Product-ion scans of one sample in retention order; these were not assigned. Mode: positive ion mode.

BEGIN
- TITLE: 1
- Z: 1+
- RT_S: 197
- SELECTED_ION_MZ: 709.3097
#m/e  abundance (%)
152.071  23
166.086  8
182.081  24
194.081  100
204.066  35
212.092  85
301.118  15
309.123  6
319.130  12
333.144  8
END

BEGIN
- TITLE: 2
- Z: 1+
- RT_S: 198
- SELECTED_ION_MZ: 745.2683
#m/e  abundance (%)
302.099  8
314.064  24
329.089  31
542.158  18
557.182  5
574.179  100
588.195  35
589.201  21
701.239  6
745.262  41
END

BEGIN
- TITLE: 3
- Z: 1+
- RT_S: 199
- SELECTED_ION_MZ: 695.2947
#m/e  abundance (%)
274.107  100
313.118  26
327.136  48
344.138  24
345.146  52
359.160  37
466.199  62
506.192  10
524.207  11
539.225  7
END

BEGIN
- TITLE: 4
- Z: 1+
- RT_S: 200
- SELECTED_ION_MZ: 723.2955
#m/e  abundance (%)
182.081  6
204.066  13
226.108  100
325.120  4
333.145  11
534.188  9
566.215  23
END

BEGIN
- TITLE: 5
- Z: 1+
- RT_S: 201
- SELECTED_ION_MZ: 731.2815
#m/e  abundance (%)
179.055  8
232.072  6
234.074  100
364.139  7
391.149  12
583.252  7
687.265  10
END

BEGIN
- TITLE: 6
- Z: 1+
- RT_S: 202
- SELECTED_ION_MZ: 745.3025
#m/e  abundance (%)
179.055  14
248.090  9
302.099  15
314.063  33
327.096  9
329.087  37
542.155  25
574.180  100
588.196  36
589.203  20
END

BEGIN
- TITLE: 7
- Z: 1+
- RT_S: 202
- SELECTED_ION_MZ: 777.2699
#m/e  abundance (%)
234.074  100
279.091  60
297.101  38
307.085  17
333.102  19
441.144  38
629.267  50
673.254  45
733.273  26
733.398  62
END

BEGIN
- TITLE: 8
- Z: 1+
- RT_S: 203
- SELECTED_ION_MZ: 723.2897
#m/e  abundance (%)
248.092  6
280.118  6
306.097  11
502.162  5
534.188  24
566.214  100
END

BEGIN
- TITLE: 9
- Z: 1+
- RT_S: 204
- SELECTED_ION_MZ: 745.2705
#m/e  abundance (%)
302.100  16
314.063  24
327.096  7
329.087  28
542.154  23
557.180  5
574.180  100
588.196  38
589.204  21
745.270  54
END

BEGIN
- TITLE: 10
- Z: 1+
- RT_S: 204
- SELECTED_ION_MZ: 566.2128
#m/e  abundance (%)
163.040  16
248.092  18
276.087  8
278.066  8
301.117  8
306.097  23
474.167  7
502.160  10
534.188  52
566.214  100
END

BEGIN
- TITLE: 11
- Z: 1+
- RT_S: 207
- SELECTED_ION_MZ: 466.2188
#m/e  abundance (%)
138.055  28
178.086  18
220.098  12
221.105  12
297.088  36
301.119  36
329.113  32
357.109  37
361.139  22
389.135  100
END

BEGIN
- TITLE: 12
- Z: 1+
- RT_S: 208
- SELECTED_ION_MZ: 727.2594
#m/e  abundance (%)
177.055  12
480.154  97
495.178  25
512.182  16
524.145  31
539.167  100
556.169  27
570.185  90
571.194  45
727.258  100
END

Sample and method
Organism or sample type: Cucumis melo (melon)
Instrument: Q Exactive
Study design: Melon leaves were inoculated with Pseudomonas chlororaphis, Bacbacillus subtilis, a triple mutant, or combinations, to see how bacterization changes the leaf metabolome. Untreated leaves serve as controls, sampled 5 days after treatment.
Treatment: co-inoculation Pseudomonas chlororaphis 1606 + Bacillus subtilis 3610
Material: leaves
Time: 5 days
Data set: bacterized leaves
